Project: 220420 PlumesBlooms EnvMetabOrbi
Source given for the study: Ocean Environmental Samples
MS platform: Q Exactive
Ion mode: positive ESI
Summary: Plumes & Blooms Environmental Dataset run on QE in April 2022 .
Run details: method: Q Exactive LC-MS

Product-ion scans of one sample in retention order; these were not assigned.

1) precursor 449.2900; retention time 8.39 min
225.1961 100
225.1491 89
100.1122 15
143.1180 2
83.0857 1

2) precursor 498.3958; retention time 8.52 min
498.3951 100
462.3570 14
133.1015 12
112.1121 12
107.0854 12
93.0700 11
95.0857 11
182.1542 11
371.2839 11
109.1014 11
109.0650 11
105.0701 10
119.0859 9
145.1017 9
121.1013 8
463.2336 8
183.1576 7
121.0650 7
151.0756 7
147.1171 7
157.1014 7
79.0545 7
123.0804 7
165.0911 6
177.0913 6
155.1070 6
159.1171 6
135.0807 6
173.0964 6
81.0702 6
161.0960 6
149.0963 6
449.2148 6
431.2057 6
191.1066 6
97.0650 6

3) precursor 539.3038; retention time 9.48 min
539.3066 100
91.0543 25
119.0857 19
87.0442 19
79.0544 17
105.0700 17
93.0700 17
95.0856 12
81.0701 11
117.0700 10
133.1012 9
131.0856 9
107.0857 9
145.1013 7
121.1014 7
161.1327 6
95.0493 6
159.1169 6
521.3027 5
143.0857 5
89.0421 5
147.1167 4
129.0702 4
103.0391 4
157.1015 4
109.0649 4
109.1012 4
173.1329 4
147.0804 4
169.1008 3
135.1166 3
121.0652 3
135.0804 3
155.0861 3
107.0496 3
127.0392 3

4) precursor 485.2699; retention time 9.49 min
285.2426 100
139.0155 33
405.2403 15
95.0856 7
213.0523 6
313.2738 6
485.2709 4
109.1013 4
85.1013 4
177.0312 4
81.0701 4
201.0347 3
121.0683 3
98.9842 2
123.1168 2
97.1012 2
195.0418 2
211.2058 2
83.0857 2
229.2164 2
111.1169 1

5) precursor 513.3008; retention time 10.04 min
313.2740 100
139.0155 37
513.3035 21
433.2718 15
213.0524 7
95.0856 6
81.0701 4
177.0312 4
85.1013 4
109.1013 4
83.0857 3
201.0344 3
121.0683 2
98.9843 2
195.0419 2
97.1012 2
123.1170 2
239.2369 1
257.2483 1

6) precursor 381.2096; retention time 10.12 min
345.2428 100
93.0700 84
81.0702 84
381.2066 81
95.0857 81
105.0699 81
109.1014 77
119.0856 75
107.0856 75
133.1012 73
131.0857 70
145.1014 66
149.0964 63
91.0544 61
175.1122 59
95.0493 59
177.0912 55
163.0756 54
121.1012 53
157.1012 51
133.0650 50
79.0545 50
109.0649 46
143.0859 46
159.1171 42
171.1172 40
121.0645 40
135.0806 38
173.1327 37
111.0806 36
117.0701 36
137.0966 36
363.1938 36
147.0806 36
135.1171 36
173.0966 35

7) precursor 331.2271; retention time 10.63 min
313.2167 100
233.1540 81
203.1432 59
331.2298 55
123.0805 45
221.1538 31
215.1436 30
111.0806 29
275.1641 27
119.0858 24
295.2060 19
197.1329 17
131.0857 16
147.1169 16
299.2007 15
191.1429 15
143.0858 14
81.0702 14
105.0700 14
95.0856 13
93.0699 13
145.1013 13
185.1326 13
109.1011 12
91.0542 12
159.1173 12
107.0857 12
133.1013 12
157.1012 11
117.0697 11
135.0805 11
183.1172 11
171.1176 10
217.1228 10
141.0700 10
121.1012 10

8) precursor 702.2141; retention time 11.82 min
355.0704 100
285.0099 69
91.0575 67
359.0290 63
299.0620 62
223.0640 45
225.0432 35
429.0886 30
371.1012 26
167.0555 21
281.0516 16
149.0448 16
268.9785 12
341.0185 12
297.0830 8
373.0818 8
227.0219 7
283.0307 7
303.0202 6
445.1198 6
342.9976 6
324.9870 6
266.9989 4
75.0262 4
114.0731 3
239.0952 3
315.3367 3
344.9755 2
141.0920 2
339.0418 2
529.7241 2
315.2901 1
124.0091 1
570.9588 1
415.0414 1
230.2489 1

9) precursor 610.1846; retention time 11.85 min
355.0705 100
285.0099 58
91.0575 46
239.0950 37
299.0623 37
221.0848 26
268.9786 17
167.0555 14
149.0451 13
418.9942 13
281.0518 11
415.0369 7
373.0811 6
225.0432 6
344.9778 6
303.0203 4
315.3549 4
400.9859 3
243.3054 2
452.4767 2
339.0399 2
77.0620 2
91.8871 2
